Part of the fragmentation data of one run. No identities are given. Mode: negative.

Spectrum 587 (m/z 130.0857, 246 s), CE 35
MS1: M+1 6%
84.0805 (1)
130.0857 (100)

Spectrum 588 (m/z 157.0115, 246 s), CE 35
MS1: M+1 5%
78.0637 (1)
113.0590 (4)
113.0957 (1)
130.0397 (1)
134.0217 (61)
157.0116 (100)

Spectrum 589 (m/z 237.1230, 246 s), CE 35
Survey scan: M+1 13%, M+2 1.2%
74.0175 (2)
157.0115 (25)
167.9156 (2)
193.1328 (17)
197.0040 (5)
230.8096 (2)
237.1234 (100)

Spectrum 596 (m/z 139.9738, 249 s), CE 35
73.0280 (100)
78.9572 (45)
90.0701 (31)
113.9334 (64)

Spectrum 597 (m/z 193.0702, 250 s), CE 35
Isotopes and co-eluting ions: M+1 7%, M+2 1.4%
57.0331 (2)
58.0044 (3)
59.0123 (32)
71.0123 (41)
72.9916 (10)
73.0281 (19)
75.0070 (2)
83.0123 (23)
85.0279 (35)
87.0071 (3)
95.0121 (5)
99.0069 (12)
101.0228 (100)
113.0227 (19)
118.0294 (3)
135.0296 (10)
161.0443 (4)
162.1041 (2)
193.0698 (9)

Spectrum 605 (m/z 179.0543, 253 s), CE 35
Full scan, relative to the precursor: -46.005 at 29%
62.0477 (28)
71.0126 (33)
75.0073 (73)
99.0766 (29)
179.0543 (100)

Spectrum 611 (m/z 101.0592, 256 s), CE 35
55.9770 (1)
56.9943 (10)
60.9916 (7)
71.0123 (3)
73.0278 (2)
80.0101 (2)
83.0121 (3)
101.0592 (100)

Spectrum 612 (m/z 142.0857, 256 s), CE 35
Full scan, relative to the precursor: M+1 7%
97.0280 (4)
98.0236 (2)
99.9247 (2)
142.0856 (100)

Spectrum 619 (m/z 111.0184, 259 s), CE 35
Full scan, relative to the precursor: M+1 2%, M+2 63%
54.0482 (4)
59.9032 (5)
68.0127 (5)
71.0122 (7)
78.9574 (16)
83.0122 (23)
111.0183 (100)

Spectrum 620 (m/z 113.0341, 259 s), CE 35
57.0333 (10)
68.9942 (86)
69.9120 (10)
85.0279 (94)
87.1031 (10)
113.0341 (100)

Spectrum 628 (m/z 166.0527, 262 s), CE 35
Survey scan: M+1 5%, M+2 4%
79.9557 (34)
80.9636 (3)
166.0527 (100)

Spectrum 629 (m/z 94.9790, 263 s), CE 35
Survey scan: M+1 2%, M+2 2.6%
76.9685 (100)
94.9790 (65)

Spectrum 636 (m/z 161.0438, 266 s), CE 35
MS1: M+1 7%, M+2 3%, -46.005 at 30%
56.9943 (93)
60.9916 (34)
73.0281 (33)
96.9647 (93)
101.0225 (24)
122.9661 (100)
140.9762 (83)

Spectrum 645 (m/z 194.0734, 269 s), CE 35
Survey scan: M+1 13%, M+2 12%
65.9758 (24)
79.9557 (52)
80.9636 (36)
102.0543 (58)
116.0697 (61)
124.0054 (100)
166.0162 (82)

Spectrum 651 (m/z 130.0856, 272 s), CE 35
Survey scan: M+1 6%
68.0207 (1)
130.0857 (100)

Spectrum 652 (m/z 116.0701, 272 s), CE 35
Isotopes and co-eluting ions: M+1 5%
59.9838 (28)
71.0124 (3)
86.0230 (7)
88.0389 (4)
95.8547 (1)
105.0006 (1)
116.0701 (100)

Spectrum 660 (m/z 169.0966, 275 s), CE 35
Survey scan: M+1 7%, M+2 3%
68.0126 (1)
71.0123 (7)
81.9519 (1)
82.0284 (2)
125.0955 (2)
140.0703 (2)
169.0967 (100)

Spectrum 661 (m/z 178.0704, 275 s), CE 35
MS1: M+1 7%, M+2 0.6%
56.9522 (1)
60.9916 (100)
79.9558 (5)
116.0701 (8)

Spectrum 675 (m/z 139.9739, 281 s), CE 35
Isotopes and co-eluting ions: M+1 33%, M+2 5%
69.0907 (16)
73.0281 (100)
78.9574 (58)
113.9331 (34)

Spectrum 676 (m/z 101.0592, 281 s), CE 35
56.9943 (17)
59.0121 (1)
59.9837 (2)
60.9917 (11)
71.0124 (2)
75.8925 (1)
101.0592 (100)

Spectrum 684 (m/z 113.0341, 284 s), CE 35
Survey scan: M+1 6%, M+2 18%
68.9942 (27)
72.9914 (2)
84.0202 (4)
85.0280 (13)
94.9790 (3)
113.0340 (100)

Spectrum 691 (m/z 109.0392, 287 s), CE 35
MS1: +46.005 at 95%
55.1455 (14)
76.0985 (15)
83.0122 (100)
95.3814 (18)

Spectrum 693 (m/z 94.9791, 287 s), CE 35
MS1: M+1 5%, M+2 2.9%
76.9685 (100)
94.9790 (57)

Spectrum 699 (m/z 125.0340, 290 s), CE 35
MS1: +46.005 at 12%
64.0886 (6)
72.9670 (6)
80.9345 (6)
81.0443 (100)
96.9904 (6)
125.0337 (22)

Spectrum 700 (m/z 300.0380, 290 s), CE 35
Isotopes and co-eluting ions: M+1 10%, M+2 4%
79.9558 (3)
80.9637 (2)
87.0072 (1)
96.9585 (58)
100.0387 (3)
116.0703 (2)
138.9398 (2)
138.9690 (76)
180.9797 (19)
198.9903 (100)
199.0175 (2)
300.0384 (39)

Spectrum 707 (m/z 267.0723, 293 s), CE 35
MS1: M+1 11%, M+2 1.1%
135.0296 (100)
267.0723 (17)

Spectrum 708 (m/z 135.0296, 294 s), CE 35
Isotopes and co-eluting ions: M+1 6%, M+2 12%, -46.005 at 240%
65.0129 (2)
75.0072 (16)
76.9685 (2)
92.0239 (47)
94.9792 (8)
96.9533 (2)
135.0295 (100)

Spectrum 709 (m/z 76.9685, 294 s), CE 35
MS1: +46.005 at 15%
59.9658 (1)
76.9685 (100)

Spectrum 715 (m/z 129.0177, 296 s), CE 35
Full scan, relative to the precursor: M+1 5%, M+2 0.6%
55.0175 (3)
57.0331 (28)
58.9924 (43)
67.0174 (100)
68.9941 (34)
71.0123 (4)
73.0278 (3)
83.0124 (5)
85.0279 (18)
86.0096 (2)
99.0076 (2)
100.9874 (2)
111.0428 (3)
129.0179 (9)

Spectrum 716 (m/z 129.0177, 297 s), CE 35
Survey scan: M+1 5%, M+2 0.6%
74.0233 (23)
87.0437 (24)
87.0546 (11)
88.0388 (100)
124.0182 (10)
125.1629 (8)

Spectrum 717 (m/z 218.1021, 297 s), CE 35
53.2679 (73)
54.3583 (78)
57.5803 (84)
58.7651 (87)
73.7059 (91)
102.2395 (100)
105.1172 (86)
164.0281 (91)

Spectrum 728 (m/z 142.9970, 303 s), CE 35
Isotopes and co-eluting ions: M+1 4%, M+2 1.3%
53.0056 (27)
56.9943 (40)
60.0106 (26)
71.0124 (72)
74.9019 (27)
81.0329 (34)
83.0124 (30)
83.0486 (63)
87.0072 (42)
88.0387 (34)
97.9665 (27)
101.0592 (79)
115.0017 (78)
118.0394 (100)
125.0328 (31)
138.0977 (29)

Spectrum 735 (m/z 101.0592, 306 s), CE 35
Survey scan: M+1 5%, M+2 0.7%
51.5987 (25)
56.6300 (23)
59.0124 (100)
61.1977 (27)
64.6539 (26)
71.2517 (25)
73.0281 (36)
76.6509 (31)
86.8405 (26)

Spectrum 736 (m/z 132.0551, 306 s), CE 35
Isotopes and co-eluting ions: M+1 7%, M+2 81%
57.0630 (10)
65.0129 (12)
68.8950 (10)
91.0286 (13)
103.0019 (19)
106.0391 (29)
115.9191 (100)

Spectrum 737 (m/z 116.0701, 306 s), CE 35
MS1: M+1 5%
59.9838 (1)
116.0701 (100)

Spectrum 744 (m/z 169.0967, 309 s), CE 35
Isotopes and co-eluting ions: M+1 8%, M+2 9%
71.0123 (7)
72.0074 (2)
81.9604 (2)
125.0956 (7)
150.9899 (5)
152.0529 (7)
169.0967 (100)

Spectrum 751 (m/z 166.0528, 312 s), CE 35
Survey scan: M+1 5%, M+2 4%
79.9558 (39)
80.9636 (4)
166.0528 (100)

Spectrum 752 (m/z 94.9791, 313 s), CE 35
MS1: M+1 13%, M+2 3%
76.9685 (100)
94.9790 (57)

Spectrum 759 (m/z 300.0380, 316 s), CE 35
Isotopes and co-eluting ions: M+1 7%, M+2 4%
78.9173 (7)
79.0481 (1)
79.9558 (3)
80.9637 (3)
96.9585 (48)
100.0390 (3)
101.0226 (2)
138.9690 (73)
158.9138 (1)
180.9798 (20)
198.9903 (100)
277.2418 (1)
300.0384 (39)

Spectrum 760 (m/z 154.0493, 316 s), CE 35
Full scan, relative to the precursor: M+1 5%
53.0019 (6)
69.0331 (32)
74.0749 (5)
78.9867 (4)
83.0489 (8)
92.0490 (22)
94.0281 (9)
110.0595 (100)
137.0344 (7)
154.0490 (12)

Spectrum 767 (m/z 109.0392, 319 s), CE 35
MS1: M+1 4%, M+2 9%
65.2153 (12)
77.2110 (13)
83.0123 (100)
92.9804 (11)
100.0000 (13)

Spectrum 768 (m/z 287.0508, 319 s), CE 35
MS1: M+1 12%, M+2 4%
52.1040 (4)
55.6804 (3)
60.2618 (3)
62.7948 (3)
87.9341 (4)
111.0184 (100)
132.2679 (5)

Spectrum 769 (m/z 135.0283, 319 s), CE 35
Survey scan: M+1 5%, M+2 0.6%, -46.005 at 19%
59.0124 (3)
71.0123 (2)
72.9916 (14)
75.0072 (100)
87.0072 (1)
89.0228 (5)
117.0177 (9)
135.0283 (67)

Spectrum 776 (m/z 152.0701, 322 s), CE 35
109.0389 (68)
122.0347 (100)

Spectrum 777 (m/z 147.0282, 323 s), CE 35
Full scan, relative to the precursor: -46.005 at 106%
59.0124 (60)
71.0123 (22)
75.0072 (61)
85.0279 (71)
87.0073 (73)
101.0223 (30)
112.1229 (23)
129.0179 (55)
147.0282 (100)

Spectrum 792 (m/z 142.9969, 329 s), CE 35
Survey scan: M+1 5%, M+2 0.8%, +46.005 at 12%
56.9942 (26)
71.0123 (100)
78.0601 (13)
83.0487 (55)
87.0074 (23)
101.0593 (76)
115.0021 (63)
118.0395 (40)

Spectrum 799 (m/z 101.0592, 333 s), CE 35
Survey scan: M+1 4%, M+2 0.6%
50.8814 (42)
54.7388 (53)
59.0124 (100)
62.3883 (55)
70.4489 (42)
93.2060 (51)

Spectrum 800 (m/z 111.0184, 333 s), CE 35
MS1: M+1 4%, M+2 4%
68.9942 (100)
85.0277 (17)
94.9791 (18)
95.0504 (13)

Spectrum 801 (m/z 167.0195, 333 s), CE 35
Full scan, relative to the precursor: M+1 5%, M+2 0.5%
68.9943 (1)
69.0079 (2)
79.9558 (2)
96.0188 (9)
97.0028 (2)
124.0137 (65)
142.0242 (2)
167.0195 (100)

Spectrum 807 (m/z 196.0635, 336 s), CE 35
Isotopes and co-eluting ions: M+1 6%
52.9884 (2)
78.9574 (7)
79.9559 (20)
80.9636 (4)
125.0142 (3)
152.0371 (7)
160.8408 (5)
163.9650 (3)
196.0632 (100)

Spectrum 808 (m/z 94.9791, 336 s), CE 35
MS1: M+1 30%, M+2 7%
76.9685 (100)
94.9791 (60)

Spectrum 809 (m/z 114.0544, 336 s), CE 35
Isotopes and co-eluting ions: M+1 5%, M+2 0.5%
66.0333 (2)
86.0232 (1)
114.0544 (100)

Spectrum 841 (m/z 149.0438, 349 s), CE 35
79.9559 (56)
80.0151 (39)
101.0232 (49)
121.0276 (44)
129.1203 (43)
142.8556 (40)
149.0451 (100)

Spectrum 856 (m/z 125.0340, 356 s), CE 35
81.0442 (100)
95.0494 (14)
96.9916 (31)
125.0341 (34)

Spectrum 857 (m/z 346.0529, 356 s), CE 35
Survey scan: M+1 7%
78.9574 (9)
87.0072 (100)
100.0389 (53)
141.0261 (9)
271.1512 (9)

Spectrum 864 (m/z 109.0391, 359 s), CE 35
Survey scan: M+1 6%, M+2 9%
53.3751 (5)
54.8142 (5)
71.0124 (6)
83.0122 (100)
92.6198 (5)
97.2020 (6)

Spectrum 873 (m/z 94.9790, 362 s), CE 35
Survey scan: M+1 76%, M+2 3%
76.9685 (100)
94.9790 (55)

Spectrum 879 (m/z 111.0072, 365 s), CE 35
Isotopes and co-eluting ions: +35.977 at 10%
54.9600 (8)
57.0333 (9)
63.0585 (7)
68.9942 (100)
85.0279 (30)
97.1045 (8)

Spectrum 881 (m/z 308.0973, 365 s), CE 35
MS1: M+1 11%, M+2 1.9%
87.0072 (100)
98.0596 (15)
100.0389 (2)
119.0333 (1)
126.0542 (2)
170.0444 (12)

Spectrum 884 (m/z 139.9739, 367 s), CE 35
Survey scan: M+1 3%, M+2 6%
60.9915 (32)
70.0284 (38)
73.0279 (35)
84.9712 (21)
95.9843 (100)
100.0903 (23)
112.0363 (25)

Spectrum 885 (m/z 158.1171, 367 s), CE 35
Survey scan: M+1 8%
128.0700 (1)
158.1171 (100)

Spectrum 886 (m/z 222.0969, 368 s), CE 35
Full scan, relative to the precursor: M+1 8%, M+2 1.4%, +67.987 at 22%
57.0331 (9)
59.0123 (6)
59.9837 (11)
60.9916 (100)
67.9870 (2)
71.0123 (10)
73.0279 (37)
79.9555 (3)
83.0123 (3)
87.0072 (5)
101.0228 (29)
115.9669 (2)
124.0052 (2)
130.0493 (13)
166.0528 (15)

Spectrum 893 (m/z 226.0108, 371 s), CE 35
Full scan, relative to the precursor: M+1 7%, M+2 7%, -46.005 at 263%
53.9180 (16)
58.8999 (20)
58.9489 (19)
87.0072 (100)
100.0387 (46)
128.0702 (67)
154.0248 (23)

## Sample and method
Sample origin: Mus musculus
Acquired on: Thermo Q Exactive Orbitrap
Genotype: wild type
Method: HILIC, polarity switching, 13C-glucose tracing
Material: placenta
Run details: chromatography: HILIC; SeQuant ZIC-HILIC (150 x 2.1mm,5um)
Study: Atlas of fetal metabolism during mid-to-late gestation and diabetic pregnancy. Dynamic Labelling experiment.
